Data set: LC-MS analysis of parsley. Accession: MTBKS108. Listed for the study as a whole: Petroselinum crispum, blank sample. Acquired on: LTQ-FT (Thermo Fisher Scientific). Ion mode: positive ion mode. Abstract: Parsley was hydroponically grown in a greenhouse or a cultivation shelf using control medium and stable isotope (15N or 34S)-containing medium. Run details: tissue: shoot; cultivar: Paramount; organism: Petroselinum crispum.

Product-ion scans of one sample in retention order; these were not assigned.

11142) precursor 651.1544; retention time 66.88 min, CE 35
strong (>30%): 271.0104 519.1806
medium (5-30%): 565.0191
weak (<5%): 313.1761 403.2848 433.1686 474.9415 501.2256 632.5078 633.2964

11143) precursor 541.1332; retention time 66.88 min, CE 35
strong (>30%): 211.1070 231.0899 255.0658 272.9519 315.1320 377.1603 522.5084 523.2930
medium (5-30%): 165.1261 183.0694 187.1034 201.0826 212.9633 228.9926 241.2510 279.0713 291.1947 337.2261 339.0836 340.7775 358.9134 453.3568 467.2435 480.2949 481.2468 483.2514 505.2070 530.4037

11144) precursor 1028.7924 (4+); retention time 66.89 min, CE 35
strong (>30%): 495.2262 629.4001 766.6495 836.8765 848.5341 877.7434 981.8833 984.4736 1008.3553 1074.7219 1173.9255 1197.4895 1383.9652 1670.7548
medium (5-30%): 397.6779 587.2933 679.6377 751.3423 816.8062 909.6588 964.9866 1272.6910

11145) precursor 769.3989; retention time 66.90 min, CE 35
strong (>30%): 734.4229 736.9869 738.0567 752.4026
medium (5-30%): 264.9719 268.2008 313.7627 378.1346 394.3167 409.2284 411.3577 421.2468 484.4197 492.4751 514.4210 526.7711 569.8145 590.3753 608.6586 625.1076 635.4394 703.6111 706.4556 716.3385 726.1989 742.2531 751.7889 761.2587

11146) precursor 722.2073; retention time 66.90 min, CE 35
strong (>30%): 541.1109
medium (5-30%): 226.9391 286.7921 425.4158 443.2527 496.0999 573.1663 576.3224 586.9825 591.1793 607.1274 620.3691 633.6467 644.0373 676.1703 689.7025 703.7830
weak (<5%): 231.2183 304.0194 353.0720 359.1652 377.1918 408.9380 429.2061 504.3760 539.3427 567.6430 692.0895

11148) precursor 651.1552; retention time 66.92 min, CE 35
strong (>30%): 271.0636 519.0657
medium (5-30%): 564.9721
weak (<5%): 403.1503 433.0777 475.1710 501.1442 633.0219

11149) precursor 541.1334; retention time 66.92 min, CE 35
strong (>30%): 229.1391 231.1297 255.1448 273.1062 359.0884 377.0433 523.2584
medium (5-30%): 164.9604 181.0560 187.0508 193.1974 211.1513 213.0343 227.2310 237.0592 290.9670 315.0250 323.1559 324.9338 351.3918 411.3210 423.2251 460.4791 481.3684 483.0116 491.4688 495.3063 522.2580

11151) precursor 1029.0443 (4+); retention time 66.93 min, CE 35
strong (>30%): 585.3620 866.2742 867.5699 870.3217 872.3826 897.9425 1010.1415 1089.6467 1167.6116 1246.2098
medium (5-30%): 425.1908 718.0840 930.3143

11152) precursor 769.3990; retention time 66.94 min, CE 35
strong (>30%): 360.9631 572.5154 608.2943 680.3644 684.1856 752.3097
medium (5-30%): 253.2576 254.2573 337.3785 359.3203 372.0109 380.4708 389.0208 404.2123 435.3992 464.4003 466.3654 482.2131 517.3637 602.1949 607.1945 656.2106 662.1807 689.3536 696.3591 705.5539 734.4464 753.4813

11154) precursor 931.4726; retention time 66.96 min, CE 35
strong (>30%): 769.3047
medium (5-30%): 647.4114 679.3668 751.4014 877.4112 895.4530
weak (<5%): 629.3729 661.3609 733.4373 793.3889 811.3880 859.4624 913.1793

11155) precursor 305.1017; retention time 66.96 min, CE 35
strong (>30%): 203.0536
weak (<5%): 287.2359

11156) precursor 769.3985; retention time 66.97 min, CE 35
strong (>30%): 751.8564 752.4828
medium (5-30%): 279.0453 285.2159 303.1242 395.0005 399.3192 437.4495 442.9105 460.4955 463.4911 464.3616 482.2960 590.1907 607.2803 608.3289 626.2094 630.1694 640.6068 646.7531 680.3660 706.8638 734.4254
weak (<5%): 268.2645 646.0917 679.2364 716.6228 738.5098

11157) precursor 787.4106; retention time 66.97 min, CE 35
strong (>30%): 287.0948 769.7844
medium (5-30%): 271.1280 272.2394 273.0761 283.1806 435.1940 499.2259 510.3474 519.1560 520.3525 561.2769 573.5026 587.5043 619.2853 635.3787 637.3445 639.6580 645.3782 657.6697 677.2243 713.3163
weak (<5%): 302.2502 315.2609 522.2585 607.2701 650.9304 745.3642

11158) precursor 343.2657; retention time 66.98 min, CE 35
strong (>30%): 325.2718
medium (5-30%): 314.3118
weak (<5%): 247.0979 269.0549 296.8344 307.2127 311.1707 326.3646

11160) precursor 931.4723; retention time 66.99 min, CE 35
strong (>30%): 769.3612
medium (5-30%): 647.3798 679.4362 751.3234
weak (<5%): 629.4517 661.3976 733.7040 793.4935 811.2568 859.6145 877.4974 895.3992 913.3692

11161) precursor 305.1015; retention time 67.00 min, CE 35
strong (>30%): 202.9608
weak (<5%): 286.3035 287.1227

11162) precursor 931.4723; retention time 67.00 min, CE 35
strong (>30%): 770.3162
medium (5-30%): 679.7818 680.5389 752.4999 769.5671 896.5826
weak (<5%): 535.3695 630.2767 646.5512 647.5538 648.5065 662.4122 751.3571 794.4590 812.4667 860.3220 878.3580 895.8698 914.4499

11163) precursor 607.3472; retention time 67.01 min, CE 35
strong (>30%): 271.1586 395.3407 475.1606 589.3337
medium (5-30%): 195.0494 267.1333 269.1461 285.1782 287.2103 303.1570 321.1611 339.2778 377.1932 445.4287 463.3977 529.3186 533.4699 571.3081
weak (<5%): 261.1058 323.1041 367.1353 401.3527 435.3993 477.2008 507.2175 538.8420 553.4520 561.1570

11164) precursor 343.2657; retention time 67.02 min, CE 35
strong (>30%): 325.1791
medium (5-30%): 314.3594
weak (<5%): 123.0417 225.2681 247.1919 307.1859

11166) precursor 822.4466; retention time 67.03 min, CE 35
strong (>30%): 463.3788 607.3885
medium (5-30%): 445.4697 751.4699 769.1273 804.4283
weak (<5%): 303.1909 335.2429 343.3622 389.4480 415.1008 421.4725 444.4022 454.4286 487.2141 501.1793 539.4203 553.5373 624.3859 625.2852 646.3461 660.4553 715.5582 786.9918 790.6815 797.4101

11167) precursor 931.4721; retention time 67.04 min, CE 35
strong (>30%): 769.3042
medium (5-30%): 647.3915 679.3517 751.4114 895.4130
weak (<5%): 629.4866 661.4015 733.4233 793.3938 811.4509 859.4335 877.4868 913.3806

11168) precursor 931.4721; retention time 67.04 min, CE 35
strong (>30%): 770.4167
medium (5-30%): 648.4207 680.4200 752.4589 769.3388 896.5021
weak (<5%): 630.2809 647.4849 679.3752 734.2136 751.6675 794.4880 812.3721 842.4925 860.4927 878.3480 914.3876

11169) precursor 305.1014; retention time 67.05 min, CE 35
strong (>30%): 202.9701
weak (<5%): 287.1412

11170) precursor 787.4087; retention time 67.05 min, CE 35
strong (>30%): 287.0931 574.2534
medium (5-30%): 329.0182 359.3920 383.3354 397.4198 409.1836 416.0356 419.0784 456.9658 481.5447 484.9524 511.2175 549.9387 566.0609 587.2361 605.7186 615.4721 633.4568 637.4489 655.4177 697.4684 712.7436 727.1948 741.2915 746.2328 769.2018 769.8845

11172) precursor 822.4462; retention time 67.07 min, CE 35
strong (>30%): 607.3224
medium (5-30%): 445.4031 463.3204 751.3466 768.8487
weak (<5%): 269.3010 330.0038 341.2426 345.2452 353.4092 413.3978 416.9180 449.2769 500.8136 589.1122 605.6537 646.2928 727.9570 732.6492 738.5664 740.6038 769.7700 786.1329 789.5893 790.6389 807.4631

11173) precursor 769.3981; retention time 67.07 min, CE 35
strong (>30%): 463.4161 607.4662 751.3669
medium (5-30%): 257.3079 335.1797 395.1979 403.0492 433.6746 437.4296 445.3811 451.4608 464.7605 465.3669 479.5277 553.5528 557.5696 563.3322 571.3464 589.3610 605.2923 629.2782 647.0442 655.0458 679.3017 684.6654 687.3461 733.5173 737.2079

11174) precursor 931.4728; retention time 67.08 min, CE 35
strong (>30%): 770.3749
medium (5-30%): 648.3262 680.4648 752.3111 769.2635 896.4274
weak (<5%): 630.2244 662.2042 679.3075 734.3924 772.2946 794.4543 812.3779 860.5370 878.5634 914.5166

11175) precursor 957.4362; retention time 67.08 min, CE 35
strong (>30%): 795.3357
medium (5-30%): 673.3344 777.3062
weak (<5%): 471.3240 655.2388 705.3022 837.3163 885.1957 903.2541 921.3859 939.3791

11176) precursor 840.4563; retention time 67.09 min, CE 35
strong (>30%): 540.9077 678.0522 755.2243 783.3867 811.4960
medium (5-30%): 329.2989 341.0762 387.1210 513.0591 534.2070 541.6904 542.6334 597.4578 598.5611 599.5565 609.6555 667.6165 677.1662 684.7336 696.1022 697.3554 758.4796 776.3839 777.1866 794.4842 810.1873 812.5242 822.4493

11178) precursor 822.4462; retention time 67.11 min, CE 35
strong (>30%): 607.3090
medium (5-30%): 445.3829 463.2560 751.3594 768.8129 804.4561
weak (<5%): 479.0746 487.2602 529.1660 574.2458 589.5726 669.9909 687.7964 736.6114 767.6899 769.6917 786.5316

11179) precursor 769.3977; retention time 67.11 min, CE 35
strong (>30%): 607.3280 751.2951
medium (5-30%): 309.1888 411.4240 445.3491 463.2872 479.4615 481.4866 542.2090 571.4705 589.5168 598.0146 647.2416 661.2747 679.2802 703.3858 719.9867 725.5361 733.6202
weak (<5%): 253.3067 261.1346 286.7214 303.0886 442.9662 487.2892 533.5801 557.2161 629.4200

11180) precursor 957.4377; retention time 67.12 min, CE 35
strong (>30%): 795.2736
medium (5-30%): 673.3453 705.3243 777.3702
weak (<5%): 655.5025 687.4351 837.3085 873.3079 885.3448 903.2659 921.4623 939.3875

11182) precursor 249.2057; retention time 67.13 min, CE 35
strong (>30%): 173.0385
medium (5-30%): 114.9113 116.9257 132.9831 174.9569 231.0834
weak (<5%): 96.9375 101.0661 110.8963 159.0331 177.0884 179.0004 188.9651 191.0952 193.2288 203.1868 205.1134 207.0911 221.1536

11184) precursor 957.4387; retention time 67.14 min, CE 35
strong (>30%): 795.3507
medium (5-30%): 673.4005 777.3468 921.3442
weak (<5%): 471.2048 705.3492 759.3467 819.3839 837.3806 903.3622 939.4175

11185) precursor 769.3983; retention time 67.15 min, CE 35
strong (>30%): 607.2677 751.2918
medium (5-30%): 309.1113 355.1162 377.2265 395.2125 433.0226 443.3984 459.1443 463.1973 507.3292 571.4161 589.1857 625.4843 647.5143 679.4014 687.5096 733.1400
weak (<5%): 253.1656 285.3210 337.0928 415.2419 531.1397 635.4086 663.4928 677.1228 715.3245 722.1639

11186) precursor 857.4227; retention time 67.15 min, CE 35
strong (>30%): 695.3824
medium (5-30%): 605.3194 677.4079 694.7433 803.3024 821.4000
weak (<5%): 571.3826 573.4942 659.3831 719.3916 737.3290 839.5298

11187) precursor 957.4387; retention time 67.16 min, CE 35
strong (>30%): 796.3576
medium (5-30%): 778.3936 795.3084 922.4045
weak (<5%): 672.2033 673.4253 674.4277 688.4224 705.5115 706.4468 716.2412 760.4153 777.2787 820.2936 838.1636 904.4391 940.2178

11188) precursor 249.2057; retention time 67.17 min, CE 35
strong (>30%): 172.9227
medium (5-30%): 100.9632 114.8826 116.9702 175.0728 231.1741
weak (<5%): 132.9225 134.9491 177.1497 189.0202 190.8948 193.0712 203.1267 207.0081 213.0967 221.0903 228.7955

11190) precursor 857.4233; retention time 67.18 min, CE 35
strong (>30%): 695.3311
medium (5-30%): 605.5167 677.3812
weak (<5%): 573.2409 604.9052 659.5135 713.4855 737.4043 803.2617 821.3454 839.3577

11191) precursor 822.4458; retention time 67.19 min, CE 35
strong (>30%): 464.4684 607.2581 608.3520
medium (5-30%): 275.3057 395.3754 446.3812 463.6635 520.9348 534.4647 585.5898 590.6774 647.2584 653.3880 733.7548 763.4576 770.2249 775.4180 779.4081 786.4753 791.3500 804.7748 805.7193
weak (<5%): 415.4625 423.3367 519.1749 618.8649 705.0560 752.5809

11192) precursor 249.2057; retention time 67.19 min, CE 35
strong (>30%): 172.8959
medium (5-30%): 115.0242 116.8863 175.1695 231.0592
weak (<5%): 100.9158 133.0381 151.1860 158.9139 191.0346 193.0415 203.0218 205.1036 207.1015 212.9983 219.1454 221.0335

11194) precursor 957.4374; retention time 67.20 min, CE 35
strong (>30%): 796.3840
medium (5-30%): 706.4043 778.4424 795.4157
weak (<5%): 673.6046 674.2933 760.4061 776.8558 777.7798 838.3110 904.3982 922.3918 940.3980

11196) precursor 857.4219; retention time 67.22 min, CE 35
strong (>30%): 695.3087
medium (5-30%): 605.4431 677.3944
weak (<5%): 469.3316 571.5182 572.7736 573.4745 659.3644 718.9662 719.5735 737.4047 767.3701 803.3794 821.3578 839.3319

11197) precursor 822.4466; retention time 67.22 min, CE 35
strong (>30%): 608.4559
medium (5-30%): 437.0859 464.3818 547.4612 590.4048 607.4124 661.5334 696.7667 710.1123 736.5455 752.2004 775.0336 779.3447 798.2278 805.4639
weak (<5%): 270.9323 347.2790 396.2990 446.2877 536.4530 549.5765 567.1734 617.5593 675.1508 732.6837 776.0217 790.9849 806.5101

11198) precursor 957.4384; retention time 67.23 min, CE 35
strong (>30%): 795.7438 796.3740
medium (5-30%): 674.2894 706.3896 778.4131 922.3868
weak (<5%): 383.0862 673.4273 705.4717 777.2390 794.6790 820.5182 838.1658 904.5215 940.3515

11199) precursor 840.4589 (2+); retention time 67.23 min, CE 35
strong (>30%): 705.3538 783.0037 810.5069 811.3185 822.3536 869.5316 870.5253 1139.5984 1408.7574 1409.6145
medium (5-30%): 252.8787 271.2595 513.3864 540.4638 541.2859 599.3947 667.4617 668.7949 727.0963 759.3613 781.5590 785.0244 826.0713 826.9380 851.5218 1080.4325 1138.4379 1350.7443

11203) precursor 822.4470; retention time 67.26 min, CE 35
strong (>30%): 608.4019
medium (5-30%): 361.1526 463.1847 464.1468 578.1236 607.3574 736.5621 751.9606 763.9515 769.2899 770.3885 774.2208 775.5629 788.2414 805.2076 807.6844
weak (<5%): 319.1844 353.3109 446.3552 486.3851 505.5541 590.4536 643.6037 683.2885 779.4302 790.0541 795.3718 805.8781

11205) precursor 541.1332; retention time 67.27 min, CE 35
strong (>30%): 522.5110 523.2797
medium (5-30%): 186.9347 240.2451 242.9789 251.9978 295.0990 309.3342 340.8904 353.1572 359.3843 377.0944 382.4465 392.4295 395.3640 407.7157 409.7640 436.3553 437.2532 440.4380 452.5178 467.4593 481.4273 483.4412 496.1793 505.2155 508.9753 511.2237

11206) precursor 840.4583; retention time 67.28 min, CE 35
strong (>30%): 541.2394 697.4891 726.1138 732.7783 810.5646 811.5112
medium (5-30%): 410.2097 424.2988 495.0135 497.1277 500.1838 512.3416 543.9219 553.2617 562.7986 571.7087 587.9014 599.2309 600.2405 678.4345 727.8380 756.7167 761.9500 764.4938 783.4055 796.2110 817.2846 822.5827

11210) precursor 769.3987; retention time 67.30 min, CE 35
strong (>30%): 268.7930 417.8309 440.2313 586.3421 608.4216 680.4505 726.4062 739.8437 752.2250 752.8516
medium (5-30%): 293.2564 348.1257 382.3846 393.3349 414.4337 421.9531 473.3317 538.6323 572.4731 595.4365 616.1063 624.8159 625.5471 658.4028 666.9139 698.4946 716.7546 746.8307

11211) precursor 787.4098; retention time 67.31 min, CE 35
strong (>30%): 287.2138 559.4733 571.1176 625.3033 651.2377 742.9361 769.1486
medium (5-30%): 271.1687 279.2750 297.2762 304.0355 387.4333 436.3803 439.3393 469.4602 501.1738 519.1869 539.1944 541.0853 607.5010 611.2485 654.9022 702.6678 734.4924 741.1932 743.6238 744.5422 778.9370
